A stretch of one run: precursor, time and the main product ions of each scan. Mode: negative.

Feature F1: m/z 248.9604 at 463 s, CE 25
strong (>30%): 112.984

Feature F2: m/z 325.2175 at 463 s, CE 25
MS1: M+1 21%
strong (>30%): 325.218
medium (5-30%): 279.856 181.046 144.064

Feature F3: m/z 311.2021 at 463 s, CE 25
strong (>30%): 311.200 174.955
medium (5-30%): 149.096 146.960 130.876 104.908

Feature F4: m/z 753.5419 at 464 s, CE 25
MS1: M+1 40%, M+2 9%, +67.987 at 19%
strong (>30%): 666.510 377.210 288.293 241.217 152.995
medium (5-30%): 753.542 442.297 424.287 395.221 78.958
weak (<5%): 241.192 96.968

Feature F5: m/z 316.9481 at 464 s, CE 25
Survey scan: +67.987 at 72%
strong (>30%): 112.984
medium (5-30%): 97.480
weak (<5%): 180.973 97.474

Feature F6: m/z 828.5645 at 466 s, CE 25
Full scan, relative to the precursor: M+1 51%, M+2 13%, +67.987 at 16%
strong (>30%): 828.560 288.294
medium (5-30%): 377.212 241.218 241.011 180.992 96.958 95.883

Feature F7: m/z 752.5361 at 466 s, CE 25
strong (>30%): 752.542 665.505 377.210 287.285 241.217 152.994
medium (5-30%): 709.247 617.149 516.575 486.292 420.661 395.221 272.939 194.768 152.919 86.059

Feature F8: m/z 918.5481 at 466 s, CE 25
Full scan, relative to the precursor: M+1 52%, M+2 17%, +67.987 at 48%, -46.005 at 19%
strong (>30%): 112.984
medium (5-30%): 552.508 281.250 274.344 157.798 75.060

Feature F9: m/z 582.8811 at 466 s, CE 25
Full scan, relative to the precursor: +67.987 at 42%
strong (>30%): 430.306 326.734 288.848 231.101 225.844 79.093

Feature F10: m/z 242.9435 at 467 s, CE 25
strong (>30%): 174.955
medium (5-30%): 225.150 146.960
weak (<5%): 230.023 226.153 179.852

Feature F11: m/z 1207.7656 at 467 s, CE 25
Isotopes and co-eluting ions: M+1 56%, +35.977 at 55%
strong (>30%): 1109.143 655.426 580.895 277.176 221.154
medium (5-30%): 1156.114 551.047 111.043

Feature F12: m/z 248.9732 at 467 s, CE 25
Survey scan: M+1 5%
strong (>30%): 248.973
weak (<5%): 112.984

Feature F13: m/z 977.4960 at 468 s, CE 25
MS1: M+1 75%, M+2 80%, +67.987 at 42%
strong (>30%): 773.533 281.249
medium (5-30%): 474.138 394.046 98.018

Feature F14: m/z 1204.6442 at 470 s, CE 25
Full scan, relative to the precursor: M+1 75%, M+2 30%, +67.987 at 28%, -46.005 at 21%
strong (>30%): 1022.652 112.984
medium (5-30%): 888.227 529.911 230.224 163.834 110.851 90.992 85.095

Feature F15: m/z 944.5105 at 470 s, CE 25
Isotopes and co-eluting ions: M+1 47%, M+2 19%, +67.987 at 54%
strong (>30%): 740.547 288.293
medium (5-30%): 808.539 469.253 310.954 242.965 241.217 152.995 112.984
weak (<5%): 688.037 640.286 94.903

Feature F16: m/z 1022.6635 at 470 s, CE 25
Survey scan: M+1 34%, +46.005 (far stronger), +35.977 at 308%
strong (>30%): 1022.654 698.557 580.860 263.077 221.066 179.055 161.045 143.034 113.023 101.023 89.023
medium (5-30%): 860.594 647.426 594.199 536.506 179.853 119.034 83.012

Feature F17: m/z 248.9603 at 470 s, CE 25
strong (>30%): 112.984

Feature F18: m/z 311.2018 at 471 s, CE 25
strong (>30%): 311.199 174.955
medium (5-30%): 275.277 149.096

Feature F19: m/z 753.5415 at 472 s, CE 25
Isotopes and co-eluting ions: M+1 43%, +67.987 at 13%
strong (>30%): 666.511 377.210 288.293 241.217 152.995
medium (5-30%): 753.543 654.438 637.441 428.871 424.285 395.219 78.958

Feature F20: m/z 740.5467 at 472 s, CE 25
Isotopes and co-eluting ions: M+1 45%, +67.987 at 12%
strong (>30%): 740.547 288.293 241.217
medium (5-30%): 152.995
weak (<5%): 469.257 377.210

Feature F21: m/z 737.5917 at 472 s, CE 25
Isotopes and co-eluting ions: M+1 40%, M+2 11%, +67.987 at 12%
strong (>30%): 691.585 529.533 101.023 89.023
medium (5-30%): 302.221 301.218 266.246 257.229 256.236 255.233 241.218 179.055 161.045 143.034 119.034 113.023
weak (<5%): 725.273 269.320 140.941 97.876 84.924 79.915

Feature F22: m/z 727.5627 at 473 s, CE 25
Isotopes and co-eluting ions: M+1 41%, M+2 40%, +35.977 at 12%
strong (>30%): 727.562
medium (5-30%): 628.364 380.098 302.721 178.884 149.171

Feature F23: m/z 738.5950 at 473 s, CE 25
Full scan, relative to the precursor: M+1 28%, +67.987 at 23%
strong (>30%): 692.589 530.537 286.280 101.023 89.022
medium (5-30%): 544.672 539.079 529.535 242.219 241.216 229.961 197.955 119.034 113.023

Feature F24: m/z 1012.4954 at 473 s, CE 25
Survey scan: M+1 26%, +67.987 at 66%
strong (>30%): 740.546 288.293
medium (5-30%): 808.531 378.940 377.208 310.952 254.926 241.217 112.984
weak (<5%): 740.412 568.270 531.653 247.845 242.965 227.034 197.083 186.938 180.086 137.145 125.053 85.112

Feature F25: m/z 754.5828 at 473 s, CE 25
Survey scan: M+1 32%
strong (>30%): 667.512 378.213 377.210 288.292 242.221 241.217 152.995
medium (5-30%): 567.027 395.220 279.266 228.089 203.236

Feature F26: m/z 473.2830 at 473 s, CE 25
strong (>30%): 473.282
weak (<5%): 465.467 280.601 97.481 97.475 84.579

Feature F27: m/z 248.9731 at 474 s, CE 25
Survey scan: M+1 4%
strong (>30%): 248.973
weak (<5%): 112.984

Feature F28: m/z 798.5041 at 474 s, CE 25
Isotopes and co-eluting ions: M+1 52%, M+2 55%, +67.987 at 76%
strong (>30%): 740.547 288.293 241.217
medium (5-30%): 798.499 469.258 377.211 152.995 112.984 80.915
weak (<5%): 456.472 302.210

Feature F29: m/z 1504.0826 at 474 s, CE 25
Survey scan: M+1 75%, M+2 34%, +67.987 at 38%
strong (>30%): 740.545 288.292 241.217 97.476
medium (5-30%): 1185.237 725.042 681.732 304.849 230.474 183.894 149.270 86.083 82.284

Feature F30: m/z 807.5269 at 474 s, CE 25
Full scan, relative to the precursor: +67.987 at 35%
strong (>30%): 739.540 287.287 241.217
medium (5-30%): 636.586 468.656 377.209 260.991 152.994

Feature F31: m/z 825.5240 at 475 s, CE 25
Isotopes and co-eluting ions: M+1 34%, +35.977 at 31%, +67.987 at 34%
strong (>30%): 740.546 288.292 241.216
medium (5-30%): 825.525 301.216 230.141 164.005 112.023

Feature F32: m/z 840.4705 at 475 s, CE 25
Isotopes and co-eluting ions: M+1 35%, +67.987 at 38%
strong (>30%): 840.470 580.900
medium (5-30%): 775.041 767.433 754.179 749.445 676.041 580.807 267.941 96.958

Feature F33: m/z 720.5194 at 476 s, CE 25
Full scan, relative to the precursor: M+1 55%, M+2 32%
strong (>30%): 282.011 258.880 224.996 162.849 149.901

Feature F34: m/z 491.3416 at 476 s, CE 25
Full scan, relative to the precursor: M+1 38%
strong (>30%): 433.264 97.478
medium (5-30%): 304.607 230.315 189.644 159.263 140.153

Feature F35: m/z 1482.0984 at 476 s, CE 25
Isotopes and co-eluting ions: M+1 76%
strong (>30%): 740.546 288.292 241.217
medium (5-30%): 1355.424 1090.886 777.411 442.044 302.880 297.752 198.844 152.995 126.911 76.044

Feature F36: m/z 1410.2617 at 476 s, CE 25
strong (>30%): 727.352 464.070 449.290 105.895

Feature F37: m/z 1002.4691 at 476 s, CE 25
strong (>30%): 798.499 740.545 300.924 288.293 102.955
medium (5-30%): 951.689 573.095 552.840 523.629 241.217 212.267

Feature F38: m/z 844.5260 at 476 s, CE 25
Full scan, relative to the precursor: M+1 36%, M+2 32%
strong (>30%): 580.908 580.828 297.246 158.975 115.919

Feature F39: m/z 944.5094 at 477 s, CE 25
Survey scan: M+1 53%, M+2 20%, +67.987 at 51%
strong (>30%): 740.546 288.293
medium (5-30%): 310.953 241.218 112.984
weak (<5%): 910.014 765.778 746.304 377.211 254.926 242.965 163.810 152.995

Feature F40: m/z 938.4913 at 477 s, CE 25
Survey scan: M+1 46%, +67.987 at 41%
strong (>30%): 931.525 553.206 391.282 361.672 328.996 321.002 310.986 304.936 287.709 236.948 231.090 97.010

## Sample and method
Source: Homo sapiens
MS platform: Thermo Q Exactive Orbitrap
Sample: a blank or control run
Study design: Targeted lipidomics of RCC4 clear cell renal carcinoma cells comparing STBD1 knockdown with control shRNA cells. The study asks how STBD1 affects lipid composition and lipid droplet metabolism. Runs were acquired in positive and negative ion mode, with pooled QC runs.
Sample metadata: strain: RCC4; genotype: control shRNA (shNC); method: negative ion mode; extract: methanol-chloroform lipid extraction; medium: DMEM with 10% fetal bovine serum; material: renal cancer cells
Title: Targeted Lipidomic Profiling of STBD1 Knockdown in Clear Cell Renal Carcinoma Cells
